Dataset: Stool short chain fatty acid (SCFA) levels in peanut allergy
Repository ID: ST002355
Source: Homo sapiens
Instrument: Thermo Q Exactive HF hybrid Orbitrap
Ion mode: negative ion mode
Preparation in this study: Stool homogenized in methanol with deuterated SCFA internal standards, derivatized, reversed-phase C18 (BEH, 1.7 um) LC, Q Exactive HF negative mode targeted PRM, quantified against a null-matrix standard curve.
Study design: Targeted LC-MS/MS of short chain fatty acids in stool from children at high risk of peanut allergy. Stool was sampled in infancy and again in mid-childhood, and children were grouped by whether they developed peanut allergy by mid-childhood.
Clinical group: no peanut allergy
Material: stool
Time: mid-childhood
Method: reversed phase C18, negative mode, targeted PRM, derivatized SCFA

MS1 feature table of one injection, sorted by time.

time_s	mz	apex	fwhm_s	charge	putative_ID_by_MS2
241	215.010	1.4e6	4	-	C10H3N2O4-
241	162.019	3.6e5	3	1
241	225.107	2.8e5	2	1
241	190.014	2.4e5	4	-
241	171.019	1.3e5	3	-
241	247.032	6.9e4	2	-
241	245.161	6.4e4	2	-
241	239.123	5.6e4	2	-
241	346.124	4.7e4	2	-
241	197.076	4.7e4	4	-
241	213.104	4.6e4	3	-
241	209.066	3.7e4	6	-
243	255.822	1.0e5	83	-
243	265.851	9.1e4	60	-
243	259.816	3.5e4	71	-
243	257.819	9.7e4	85	-
243	267.848	6.3e4	73	-
244	290.854	8.2e4	6	1
245	257.857	5.8e4	7	-
245	171.831	4.0e4	5	-
245	196.922	4.7e4	20	-
245	264.860	3.6e4	17	-
245	171.931	3.5e4	11	-
245	252.904	5.6e4	67	-
245	218.854	4.3e4	14	-
246	173.926	6.8e5	12	-
246	174.926	8.7e4	12	1
246	153.868	8.4e4	12	-
246	189.870	5.9e4	30	-
246	170.944	4.0e4	6	-
246	163.897	4.6e5	11	-
246	165.894	1.4e5	11	-
246	187.873	9.1e4	33	-
246	164.897	5.2e4	10	-
246	328.904	5.1e4	19	-
247	261.893	1.2e5	85	-
247	194.924	3.1e5	31	1
247	240.063	1.1e5	5	-
247	208.934	8.4e4	64	-
247	219.950	7.2e4	12	-
247	246.887	5.8e4	66	-
247	157.862	5.7e4	13	-
247	179.936	1.1e5	34	-
247	182.900	7.3e4	27	-
247	155.865	5.3e4	10	-
247	185.916	4.4e4	45	-
247	192.928	7.6e5	31	-
247	260.917	1.8e5	30	-
247	216.854	9.3e4	21	-
247	263.890	8.6e4	83	-
247	174.887	8.6e4	37	-
247	262.912	7.9e4	23	-
247	171.831	4.7e4	1	-
248	309.857	7.9e4	19	-
248	199.899	6.9e4	37	-
248	159.859	3.7e4	11	-
248	256.847	3.7e4	18	-
248	170.944	3.5e4	2	-
248	251.864	4.4e4	55	-
248	232.003	2.9e5	5	-
249	197.902	1.8e5	53	-
249	253.861	3.8e4	66	-
249	170.944	3.7e4	2	-
249	205.936	1.5e5	75	-
249	329.839	6.3e4	35	-
250	208.931	5.6e4	56	-
250	247.924	3.9e4	25	-
250	307.875	3.6e4	45	1
250	239.903	1.2e5	125	-
250	241.892	7.9e4	61	-
250	324.859	3.8e4	47	-
250	257.914	8.9e4	86	-
250	311.834	4.4e4	28	1
250	209.935	3.8e4	80	-
250	207.931	2.2e6	111	-
250	261.851	2.7e5	57	-
250	275.919	1.5e5	85	-
250	331.933	8.4e4	100	-
251	285.909	4.6e5	153	-
251	184.915	3.4e5	85	-
251	227.894	1.6e5	99	-
251	371.901	1.0e5	168	-
251	171.831	5.2e4	4	-
252	262.851	3.8e4	43	-
252	219.862	5.2e4	64	-
252	225.897	4.6e5	100	-
252	235.990	3.4e4	4	-
252	207.837	6.7e5	81	-
252	197.808	1.9e5	54	-
252	195.811	1.5e5	53	-
253	217.865	3.1e5	79	-
253	241.883	1.3e5	68	-
254	356.831	4.5e4	56	-
255	170.944	4.1e4	3	-
256	215.868	4.8e5	75	-
256	271.922	1.5e5	97	-
256	253.955	7.2e4	82	-
256	171.831	5.8e4	7	-
256	335.892	5.3e4	105	-
257	170.944	4.5e4	2	-
258	420.842	6.0e4	68	-
258	303.914	3.7e5	101	-
258	353.896	9.7e4	101	-
258	350.859	3.5e4	66	-
259	235.862	3.4e4	13	-
259	281.950	4.9e5	140	-
259	352.854	2.5e5	98	-
259	171.831	6.4e4	3	-
260	349.938	5.6e4	98	-
260	171.831	5.8e4	1	-
261	252.917	5.3e4	99	-
261	283.914	3.4e4	102	-
262	170.944	4.2e4	2	-
262	327.974	4.4e4	97	-
263	273.919	6.1e4	85	-
263	189.921	5.0e4	34	-
263	170.944	4.1e4	3	-
264	235.944	8.5e4	101	-
264	233.947	4.2e4	55	-
265	285.171	6.2e4	4	1
265	279.955	3.4e4	85	-
265	171.831	7.4e4	5	-
265	235.990	3.4e4	5	-
266	312.084	1.0e5	14	-
267	171.831	7.6e4	2	-
267	170.944	3.6e4	3	-
267	213.873	3.5e4	56	-
267	237.930	8.6e4	168	-
270	235.991	3.4e4	5	-
271	289.024	5.6e4	4	-
275	170.944	3.9e4	5	-
276	292.069	4.9e4	4	-
277	203.844	4.9e4	72	-
277	170.944	3.9e4	3	-
279	157.011	6.0e4	101	-
279	209.834	2.1e5	83	1
279	167.836	2.5e5	93	-
279	170.944	3.9e4	1	-
280	171.831	8.5e4	27	-
281	205.840	6.9e5	83	-
281	199.805	8.7e4	61	-
283	170.944	3.6e4	3	-
284	365.884	4.8e4	102	-
285	210.052	1.1e5	4	1
288	229.988	5.2e4	4	-
288	170.944	3.8e4	5	-
289	224.068	6.4e4	4	1
290	197.923	7.0e4	22	-
290	170.944	3.6e4	2	-
293	170.944	3.6e4	2	-
294	173.829	3.4e4	90	-
295	170.944	3.5e4	1	-
296	337.116	5.3e5	4	1
300	171.831	7.9e4	15	-
301	170.944	3.7e4	4	-
303	360.106	9.6e4	6	1
303	170.944	3.6e4	2	-
305	427.148	4.6e4	3	1
308	170.944	3.9e4	5	-
310	197.923	6.5e4	2	-
310	359.970	5.5e4	4	-
310	399.054	4.2e4	4	1
310	170.944	3.8e4	1	-
310	263.079	5.6e6	4	1
310	331.067	2.8e5	3	1
310	299.056	1.7e5	3	1
310	408.002	9.9e4	4	1
310	381.015	9.1e4	3	1
310	264.076	7.8e4	4	1
310	230.766	5.3e4	5	-
310	234.762	4.8e4	5	-
310	361.047	4.2e4	3	1
311	326.075	1.1e5	4	1
311	232.764	6.5e4	5	-
311	321.038	3.6e4	3	-
312	171.831	6.0e4	3	-
314	197.923	6.6e4	32	-
315	170.944	3.7e4	1	-
316	169.833	2.4e5	88	-
317	171.831	8.4e4	15	-
318	294.110	1.1e5	3	1
318	282.074	3.6e4	4	1
319	420.274	3.8e4	3	-
320	170.944	3.7e4	6	-
322	268.113	7.3e4	3	1
322	265.095	5.2e4	4	1
324	290.054	4.0e4	3	-
324	170.944	3.8e4	2	-
328	320.959	4.3e4	4	-
328	260.045	1.2e5	3	1
328	224.068	3.0e6	3	1
328	292.056	7.9e4	3	1
329	287.064	8.7e4	3	1
329	368.991	3.6e4	3	-
329	170.944	3.9e4	4	-
329	171.831	5.9e4	3	-
331	170.944	3.7e4	3	-
332	180.041	1.1e6	9	1
332	243.037	4.5e4	8	-
332	276.932	3.7e4	8	-
333	216.018	5.1e4	8	-
335	252.063	3.9e5	4	1	C10H10N3O5-
336	170.944	3.9e4	5	-
337	171.831	6.9e4	10	-
340	197.026	6.8e4	1	-
340	230.766	4.9e4	12	-
341	232.764	5.8e4	13	-
343	164.956	9.8e4	117	-
343	395.160	9.6e4	4	-
343	299.001	6.4e4	6	-
343	234.050	5.8e4	3	-
343	184.915	1.9e5	140	-
343	315.012	7.4e4	6	-
343	154.069	5.4e4	2	-
343	450.072	5.2e4	4	-
343	323.938	4.5e4	7	-
344	260.072	7.7e5	7	1
344	198.073	4.9e5	6	1
344	293.967	2.5e5	8	1
344	431.136	1.0e5	5	1
344	194.988	8.0e4	21	-
344	244.085	6.6e4	5	-
344	197.075	4.5e7	6	1
344	233.053	3.9e6	6	1
344	409.986	1.6e5	6	1
344	292.946	7.7e4	7	-
344	178.025	7.2e4	6	-
344	303.996	5.8e4	4	-
344	295.053	4.9e4	6	-
344	341.999	1.6e5	6	1
344	311.069	1.4e5	6	1
344	321.941	8.1e4	8	-
344	176.997	8.0e4	82	-
344	295.044	6.1e4	5	-
344	447.053	5.6e4	4	-
344	331.970	4.3e4	6	-
344	297.962	4.1e4	7	-
344	243.081	6.3e5	6	-
344	240.063	2.7e5	6	-
344	265.064	9.7e4	6	-
344	153.052	7.4e4	4	-
344	308.050	7.1e4	5	-
344	287.108	4.4e4	5	-
344	151.050	4.4e4	5	-
344	433.134	3.8e4	5	-
345	196.069	4.2e5	6	-
345	199.080	3.4e5	6	1
345	392.141	8.4e4	4	-
345	294.975	5.8e4	6	-
345	232.046	4.0e4	6	-
345	311.993	3.6e4	6	-
345	194.057	2.1e7	6	1
345	257.053	4.0e5	6	-
345	290.948	1.3e5	7	1
345	154.069	6.2e4	3	-
345	230.034	1.8e6	6	1
345	195.054	2.4e5	6	1
345	320.066	1.1e5	3	1
345	428.118	9.5e4	5	-
345	295.982	3.9e4	4	-
345	430.115	3.6e4	5	-
346	197.025	2.9e5	3	1
346	226.995	1.2e5	101	-
346	406.967	7.0e4	5	-
346	225.007	4.3e4	3	-
346	318.922	4.1e4	7	-
346	330.095	5.0e5	3	1
346	284.089	1.9e5	3	1
346	206.057	1.6e5	3	1
346	338.980	8.3e4	5	-
346	262.045	4.9e4	5	-
346	398.082	4.5e4	3	-
346	258.056	4.3e4	6	-
346	152.046	6.9e4	5	-
346	170.944	5.1e4	10	-
346	153.052	4.6e4	1	-
348	266.067	5.6e4	3	-
348	220.061	1.2e5	3	-
348	401.171	8.6e4	2	-
348	234.761	3.9e4	7	-
348	212.979	3.5e4	62	-
349	165.055	7.5e4	2	-
349	170.944	4.2e4	1	-
349	198.936	5.1e4	103	-
350	211.061	4.9e4	3	-
350	173.926	1.5e5	65	-
350	170.944	3.9e4	3	-
351	265.851	4.5e4	63	-
351	261.893	4.9e4	38	-
352	305.064	4.2e4	6	-
355	257.819	5.8e4	44	-
355	163.897	8.8e4	60	-
356	207.837	3.0e5	66	-
356	167.836	2.4e5	61	-
356	169.833	2.3e5	60	-
356	171.831	8.7e4	30	-
356	255.822	5.9e4	50	-
356	263.890	3.5e4	33	-
356	170.944	3.9e4	12	-
357	341.090	4.8e4	4	1
357	337.080	6.5e4	3	1
358	291.074	6.6e4	3	1
362	284.089	1.2e5	5	1
364	194.924	1.1e5	70	-
365	266.079	1.2e5	3	1
367	233.954	2.0e5	3	1
368	353.147	6.3e4	3	1
368	154.014	1.6e5	4	-
369	170.944	3.9e4	7	-
370	168.989	3.8e4	66	-
372	257.068	1.1e5	3	1
372	238.083	5.5e4	3	1
374	170.944	4.1e4	4	-
378	284.142	8.4e4	3	1
378	170.944	3.9e4	1	-
380	170.944	3.8e4	12	-
384	171.831	7.4e4	30	-
388	264.063	2.2e5	3	1
396	238.083	2.3e5	3	1
396	187.097	1.0e5	24	-
398	289.906	3.7e4	3	-
399	309.964	8.0e4	3	-
399	299.935	4.1e4	3	-
399	211.046	3.6e4	3	-
401	234.052	1.4e5	3	1
401	166.014	3.4e4	1	-
406	282.129	6.8e4	6	1
410	252.063	2.7e5	5	1
410	206.057	7.5e4	4	1
410	171.831	4.0e4	1	-
410	232.764	4.7e4	11	-
411	213.048	1.1e5	1	1
411	158.978	2.6e5	74	-
412	311.993	2.7e5	6	1
412	277.103	1.1e5	5	-
412	310.999	4.0e4	6	-
413	331.040	9.0e4	4	-
413	482.128	8.3e4	5	-
413	380.056	6.6e4	3	-
413	347.998	5.5e4	5	-
413	303.136	4.9e4	4	-
413	325.118	4.4e4	3	-
413	339.966	4.4e4	5	-
413	244.986	1.2e5	51	-
413	226.911	6.0e4	6	-
413	320.024	4.9e4	4	-
413	213.104	6.6e7	4	1
413	249.081	6.0e6	4	1
413	276.100	1.1e6	5	-
413	259.110	9.1e5	4	1
413	309.995	3.9e5	6	-
413	358.027	1.9e5	4	-
413	248.075	1.6e5	4	-
413	426.015	1.5e5	4	1
413	281.092	1.4e5	5	1
413	311.003	8.2e4	5	-
413	194.988	7.4e4	65	-
413	170.944	5.2e4	27	-
413	313.001	4.4e4	5	-
413	170.098	4.1e4	3	-
413	214.101	6.8e5	4	1
413	427.216	2.2e5	3	1
413	463.193	2.1e5	4	1
413	327.097	1.6e5	4	-
413	315.030	8.8e4	4	-
413	250.078	6.5e4	4	-
413	337.970	6.4e4	5	-
413	317.025	3.6e4	5	-
413	296.089	3.4e4	3	-
414	311.081	5.4e4	4	-
414	259.001	1.7e5	73	-
414	311.072	6.2e4	4	-
414	250.072	5.5e4	4	-
414	275.094	4.4e4	5	-
414	212.098	1.8e6	4	-
414	180.989	5.2e4	42	-
414	197.109	3.6e4	5	-
415	458.162	3.4e4	2	-
416	213.158	2.1e5	2	-
416	271.069	1.5e5	4	1
416	440.114	7.9e4	3	1
416	208.073	8.7e6	4	1
416	209.070	9.9e4	4	-
416	254.078	8.5e4	3	1
416	244.050	5.9e5	4	1
416	304.964	8.8e4	4	1
417	230.766	3.9e4	11	-
419	163.897	4.9e4	67	-
419	171.831	4.5e4	3	-
419	316.094	1.1e5	3	1
422	392.184	3.6e4	3	1
424	167.836	1.7e5	63	-
424	257.819	3.4e4	64	-
425	287.045	7.8e4	3	-
425	171.831	5.6e4	7	-
425	241.039	3.8e4	3	-
426	319.080	4.6e4	3	1
429	171.831	5.6e4	4	-
429	362.148	3.4e4	5	1
430	171.831	4.5e4	1	-
